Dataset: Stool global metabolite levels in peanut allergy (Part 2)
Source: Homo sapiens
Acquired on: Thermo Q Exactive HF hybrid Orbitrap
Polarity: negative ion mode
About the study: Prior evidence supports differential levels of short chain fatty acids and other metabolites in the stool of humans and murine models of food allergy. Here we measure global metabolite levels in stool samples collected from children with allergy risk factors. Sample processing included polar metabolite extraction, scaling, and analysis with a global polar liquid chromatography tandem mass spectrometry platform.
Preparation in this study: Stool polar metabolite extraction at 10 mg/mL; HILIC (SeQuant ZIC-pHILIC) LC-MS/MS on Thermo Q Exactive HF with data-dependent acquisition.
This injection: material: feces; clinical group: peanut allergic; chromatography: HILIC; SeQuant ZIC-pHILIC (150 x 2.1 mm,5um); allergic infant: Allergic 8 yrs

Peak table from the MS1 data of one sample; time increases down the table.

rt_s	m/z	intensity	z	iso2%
514	254.1027	5.8e4	-	-
514	306.1193	5.3e4	-	-
514	299.0982	4.6e4	-	-
515	309.0589	1.4e5	-	-
515	400.1460	7.9e4	-	-
515	113.0348	5.9e4	-	-
515	92.0205	5.7e4	-	-
515	266.0883	5.6e4	-	-
515	233.0288	4.9e4	-	-
517	344.0667	1.7e5	1	-
517	149.0117	1.3e5	-	-
517	108.0195	9.8e4	-	-
517	195.0328	9.4e4	-	-
517	392.0869	8.8e4	-	-
517	371.1389	8.7e4	-	-
517	115.0756	7.9e4	-	-
517	191.0183	7.6e4	-	-
517	145.0613	6.1e4	-	-
517	181.0058	5.5e4	-	-
517	94.9628	4.5e4	-	-
519	325.0414	3.1e5	1	-
519	253.0829	2.8e5	1	-
519	235.0082	2.4e5	-	-
519	247.1185	2.3e5	1	-
519	147.0293	1.5e5	-	-
519	261.1339	9.9e4	-	-
519	135.0445	7.1e4	-	-
519	188.0558	5.4e4	-	-
519	181.0937	5.1e4	-	-
519	186.0766	4.4e4	-	-
519	229.0827	4.4e4	-	-
520	301.0789	2.6e5	-	-
520	150.5858	9.4e4	-	-
520	129.0187	8.5e4	-	-
520	108.0189	8.4e4	-	-
520	188.0676	6.2e4	-	-
520	145.0500	6.0e4	-	-
520	397.1864	5.9e4	-	-
520	195.0294	4.4e4	-	-
521	157.1227	1.9e5	-	-
521	221.0663	1.6e5	-	-
521	151.4668	9.1e4	-	-
521	188.0668	6.8e4	-	-
521	217.0350	5.5e4	-	-
521	160.0972	4.6e4	-	-
523	306.0878	1.5e5	-	-
523	378.1218	9.3e4	1	-
523	261.1351	7.5e4	-	-
523	165.0553	7.1e4	-	-
523	333.0765	6.5e4	-	-
523	103.9979	5.1e4	-	-
523	172.5769	4.9e4	-	-
523	165.0185	4.6e4	-	-
523	223.0607	4.4e4	-	-
523	395.0953	4.3e4	-	-
524	173.0814	1.6e5	-	-
524	171.0406	1.5e5	-	-
524	131.0706	1.0e5	-	-
524	140.0347	9.6e4	-	-
524	255.1100	5.8e4	-	-
524	254.1144	5.6e4	-	-
524	135.0445	5.6e4	-	-
524	152.9854	5.6e4	-	-
524	93.5458	4.7e4	-	-
524	302.1356	4.7e4	-	-
524	193.0499	4.7e4	-	-
524	220.1016	4.6e4	-	-
524	166.0339	4.5e4	-	-
525	166.0538	2.5e5	-	-
525	125.0349	1.2e5	-	-
525	279.0986	9.3e4	-	-
525	223.0820	8.0e4	-	-
525	95.9792	6.8e4	-	-
525	236.0595	6.7e4	-	-
525	406.1523	6.6e4	-	-
525	133.0497	5.1e4	-	-
525	239.0593	4.9e4	-	-
525	202.1192	4.4e4	-	-
526	131.0900	1.2e5	-	-
526	323.0983	1.0e5	-	-
526	80.0106	6.9e4	-	-
526	371.1315	6.5e4	-	-
526	455.1772	5.9e4	-	-
526	98.0238	4.6e4	-	-
526	387.1084	4.5e4	-	-
528	193.0712	2.7e5	1	-
528	157.0500	2.5e5	-	-
528	239.0922	2.0e5	1	-
528	232.0824	9.9e4	-	-
528	132.0658	4.8e4	-	-
528	152.9952	4.5e4	-	-
528	114.9355	4.4e4	-	-
529	116.9277	8.5e4	-	-
529	150.0415	7.8e4	-	-
529	182.0456	6.9e4	-	-
529	128.0346	5.7e4	-	-
529	153.0383	5.2e4	-	-
529	116.0345	4.8e4	-	-
530	204.0510	2.0e5	-	-
530	98.0362	5.4e4	-	-
532	174.0766	2.0e5	-	-
532	179.0346	2.0e5	1	-
532	267.0623	1.9e5	1	-
532	121.0287	1.1e5	-	-
532	125.0350	9.3e4	-	-
532	249.0617	5.6e4	-	-
532	252.0876	4.6e4	-	-
533	440.1883	1.1e5	-	-
533	101.0599	1.0e5	-	-
533	190.0717	9.5e4	-	-
533	197.0121	8.4e4	-	-
533	204.0300	8.1e4	-	-
533	145.0501	7.7e4	-	-
533	197.0813	7.6e4	-	-
533	127.0394	7.5e4	-	-
534	187.0356	3.1e5	-	-
534	133.0499	1.3e5	-	-
534	161.0449	8.5e4	-	-
534	150.0417	6.9e4	-	-
534	360.1776	5.6e4	-	-
534	103.9980	5.0e4	-	-
537	163.0607	2.9e5	-	-
537	185.0926	7.7e4	-	-
537	430.1568	6.2e4	1	-
538	96.9688	1.5e5	-	-
538	204.0872	1.1e5	-	-
538	184.0973	8.6e4	-	-
538	321.1301	8.1e4	-	-
538	243.1459	7.0e4	-	-
538	262.0721	6.8e4	-	-
538	165.0553	4.7e4	-	-
540	395.1306	2.0e5	1	-
540	217.1077	1.6e5	1	-
540	129.0550	5.0e4	-	-
541	87.0076	1.3e5	-	-
541	157.0249	1.3e5	-	-
541	299.0634	4.6e4	-	-
544	114.9356	5.5e4	-	-
544	132.0293	5.0e4	-	-
546	110.0238	1.8e5	-	-
546	101.0598	9.9e4	-	-
546	115.7743	5.6e4	-	-
546	105.9347	4.9e4	-	-
546	116.3680	4.9e4	-	-
546	175.0435	4.8e4	-	-
548	175.0607	1.2e5	-	-
548	90.0267	5.8e4	-	-
549	295.0668	2.1e5	-	-
549	293.1142	1.1e5	-	-
549	303.0527	1.0e5	-	-
549	210.0248	8.9e4	-	-
549	145.0607	8.8e4	-	-
549	149.0116	7.6e4	-	-
549	393.1153	7.1e4	-	-
549	314.1246	5.7e4	-	-
549	124.9906	5.4e4	-	-
549	149.0603	4.6e4	-	-
549	304.0715	4.5e4	-	-
549	363.1414	4.4e4	-	-
551	259.1187	2.6e5	1	-
551	172.0246	2.1e5	-	-
551	601.2345	1.6e5	1	-
551	121.0287	1.1e5	-	-
551	206.0665	1.0e5	-	-
551	144.0661	8.6e4	-	-
551	173.0558	8.5e4	-	-
551	117.0681	7.9e4	-	-
551	342.1189	6.6e4	-	-
551	89.0083	6.2e4	-	-
551	104.9989	5.9e4	-	-
551	337.1615	5.5e4	-	-
551	230.0487	5.1e4	-	-
552	305.0685	1.9e5	1	-
552	237.0877	9.4e4	-	-
552	129.0550	9.0e4	-	-
552	266.1243	8.6e4	-	-
552	259.0724	7.6e4	-	-
552	261.0421	7.5e4	-	-
552	210.0254	7.4e4	-	-
552	125.0349	6.5e4	-	-
552	282.0844	4.8e4	-	-
552	171.0295	4.7e4	-	-
554	297.0827	2.2e5	1	-
554	215.1399	1.5e5	-	-
554	215.0557	1.3e5	-	-
554	263.0580	1.2e5	-	-
554	155.0357	1.1e5	-	-
554	219.0505	1.1e5	-	-
554	437.1776	9.1e4	-	-
554	302.0336	8.3e4	-	-
554	178.0338	6.4e4	-	-
554	105.0379	5.0e4	-	-
554	165.0187	4.6e4	-	-
554	143.0341	4.5e4	-	-
555	148.0431	1.7e5	-	-
555	145.0613	1.4e5	-	-
555	258.1821	1.1e5	-	-
555	173.0563	1.0e5	-	-
555	185.0927	7.8e4	-	-
555	161.0451	7.3e4	-	-
555	131.0454	6.6e4	-	-
555	165.0552	5.5e4	-	-
555	129.0186	5.3e4	-	-
557	228.0874	2.0e5	-	-
557	306.0879	1.8e5	-	-
557	129.0605	1.1e5	-	-
557	101.0596	8.4e4	-	-
557	184.0975	7.6e4	-	-
557	166.0431	6.4e4	-	-
557	241.1079	5.2e4	-	-
557	148.0328	4.7e4	-	-
557	270.1096	4.4e4	-	-
558	193.0349	1.1e5	-	-
558	155.0364	1.1e5	-	-
558	131.0900	7.9e4	-	-
558	154.9671	7.7e4	-	-
558	327.0930	7.5e4	-	-
558	440.2557	5.7e4	-	-
558	114.9355	5.2e4	-	-
559	277.0863	9.2e4	-	-
559	385.0927	7.8e4	-	-
559	311.0983	6.8e4	-	-
559	165.0188	5.4e4	-	-
559	175.0439	5.2e4	-	-
559	290.1243	5.0e4	-	-
559	125.8985	4.4e4	-	-
561	246.0617	1.8e5	1	-
561	453.1725	1.6e5	1	-
561	386.1304	9.4e4	-	-
561	103.9980	6.5e4	-	-
561	295.1035	6.1e4	-	-
561	173.0566	4.8e4	-	-
561	275.0773	4.4e4	-	-
562	400.1461	2.5e5	1	-
562	143.0707	1.5e5	-	-
562	114.0334	1.5e5	-	-
562	121.0287	1.1e5	-	-
562	123.9014	9.7e4	-	-
562	154.0141	8.0e4	-	-
562	176.9982	6.4e4	-	-
562	472.1670	6.2e4	-	-
562	347.1824	5.2e4	-	-
562	272.0773	5.1e4	-	-
562	213.0762	5.1e4	-	-
562	186.0770	4.7e4	-	-
562	142.9956	4.4e4	-	-
564	171.0407	2.5e5	-	-
564	216.0986	2.4e5	-	-
564	181.0137	1.9e5	-	-
564	115.0756	1.7e5	-	-
564	380.1560	1.6e5	1	-
564	148.0432	1.4e5	-	-
564	159.1017	1.2e5	-	-
564	459.1292	1.1e5	-	-
564	183.0294	1.1e5	-	-
564	335.1461	7.2e4	-	-
564	480.2201	6.9e4	-	-
564	129.0550	5.8e4	-	-
564	371.0440	5.7e4	-	-
564	323.0791	4.7e4	-	-
564	166.9568	4.3e4	-	-
566	200.0560	2.7e5	-	-
566	120.0689	1.8e5	-	-
566	337.0949	1.6e5	-	-
566	150.0483	9.5e4	-	-
566	143.0344	9.1e4	-	-
566	279.1087	9.1e4	-	-
566	177.0765	8.1e4	-	-
566	159.0286	6.5e4	-	-
566	128.0710	6.4e4	-	-
566	234.0616	5.4e4	-	-
566	213.0769	5.3e4	-	-
566	162.0401	4.7e4	-	-
566	378.1213	4.5e4	-	-
567	111.0191	1.6e5	-	-
567	301.1041	1.1e5	-	-
567	101.0599	1.0e5	-	-
567	176.0561	6.0e4	-	-
567	154.0251	5.4e4	-	-
567	182.0452	5.0e4	-	-
567	179.0119	4.7e4	-	-
567	249.0618	4.5e4	-	-
569	114.0765	1.3e5	-	-
569	264.1088	1.2e5	-	-
569	128.0345	8.3e4	-	-
569	88.0393	7.7e4	-	-
569	161.0563	5.7e4	-	-
569	156.0772	4.9e4	-	-
571	237.0613	1.3e5	-	-
571	165.0664	1.2e5	-	-
571	96.9688	1.1e5	-	-
571	203.0919	1.0e5	-	-
571	461.1580	9.8e4	-	-
571	325.1017	7.6e4	-	-
571	392.1673	7.6e4	-	-
571	475.2045	6.2e4	-	-
571	207.0328	5.5e4	-	-
571	244.0940	5.3e4	-	-
571	216.0508	4.9e4	-	-
571	336.0986	4.5e4	-	-
572	246.1094	2.1e5	-	-
572	426.1732	2.0e5	1	-
572	381.0280	1.6e5	-	-
572	509.2101	1.4e5	1	-
572	316.1515	1.3e5	-	-
572	117.0743	1.3e5	-	-
572	269.0699	1.2e5	-	-
572	383.0252	1.0e5	-	-
572	132.0297	9.9e4	-	-
572	479.1997	9.3e4	-	-
572	154.0253	8.9e4	-	-
572	483.1829	7.2e4	-	-
572	257.0779	5.5e4	-	-
572	198.9915	5.3e4	-	-
572	163.0393	4.9e4	-	-
572	267.0722	4.7e4	-	-
572	129.0549	4.4e4	-	-
572	118.0500	4.3e4	-	-
574	205.0348	2.8e5	-	-
574	383.1224	2.7e5	1	-
574	151.0606	2.4e5	-	-
574	171.0770	2.1e5	-	-
574	116.9276	1.4e5	-	-
574	285.1094	1.4e5	-	-
574	339.0960	1.1e5	-	-
574	361.1407	1.1e5	1	-
574	524.2098	1.0e5	-	-
574	554.2207	9.3e4	-	-
574	478.1680	8.9e4	-	-
574	151.0256	7.8e4	-	-
574	88.0393	7.3e4	-	-
574	181.0632	6.9e4	-	-
574	195.0770	6.0e4	-	-
574	385.0241	5.6e4	-	-
574	373.1729	5.1e4	-	-
574	248.9707	4.9e4	-	-
574	168.0772	4.3e4	-	-
576	223.0721	3.0e5	1	-
576	221.0663	2.5e5	-	-
576	180.0236	1.9e5	1	-
576	121.0574	1.7e5	-	-
576	396.1622	1.7e5	-	-
576	216.1237	1.2e5	-	-
576	302.1358	1.2e5	-	-
576	175.1018	8.6e4	-	-
576	129.0186	8.2e4	-	-
576	131.0898	6.8e4	-	-
576	315.2036	6.7e4	-	-
576	594.2162	6.5e4	-	-
576	255.0987	5.9e4	-	-
576	286.1043	5.7e4	-	-
576	241.0941	5.0e4	-	-
576	365.0328	4.3e4	-	-
577	91.0390	9.6e4	-	-
577	89.0083	8.3e4	-	-
577	471.1832	8.3e4	-	-
577	80.0106	5.7e4	-	-
577	381.1514	5.7e4	-	-
577	242.0406	4.7e4	-	-
577	439.1570	4.5e4	-	-
579	481.1674	3.0e5	1	-
579	239.1034	1.5e5	-	-
579	115.0390	9.1e4	-	-
579	175.1034	7.9e4	-	-
579	125.0349	6.4e4	-	-
579	92.0204	6.4e4	-	-
579	422.1778	5.7e4	-	-
579	103.0393	5.5e4	-	-
579	471.1480	5.2e4	-	-
579	293.0877	4.7e4	-	-
579	258.0617	4.6e4	-	-
579	198.9912	4.5e4	-	-
580	180.1104	2.6e5	-	-
580	111.0190	1.6e5	-	-
580	254.0669	1.2e5	-	-
580	88.0029	8.6e4	-	-
580	175.0201	6.3e4	-	-
580	285.0827	6.0e4	-	-
580	176.0713	5.2e4	-	-
580	278.0884	4.4e4	-	-
582	356.1198	2.7e5	1	-
582	332.1463	2.4e5	1	-
582	308.0987	2.1e5	-	-
582	396.1510	9.2e4	-	-
582	466.2039	7.8e4	-	-
582	396.1142	6.8e4	-	-
582	197.0363	6.8e4	-	-
582	86.0362	6.8e4	-	-
582	95.9792	5.9e4	-	-
582	97.0285	5.6e4	-	-
582	149.0602	5.1e4	-	-
582	293.0685	4.9e4	-	-
582	242.0671	4.4e4	-	-
582	74.9897	4.4e4	-	-
584	177.0812	2.4e5	-	-
584	166.0538	1.9e5	1	-
584	168.0238	1.9e5	-	-
584	246.1173	1.8e5	1	-
584	423.1624	1.1e5	-	-
584	217.1078	1.1e5	-	-
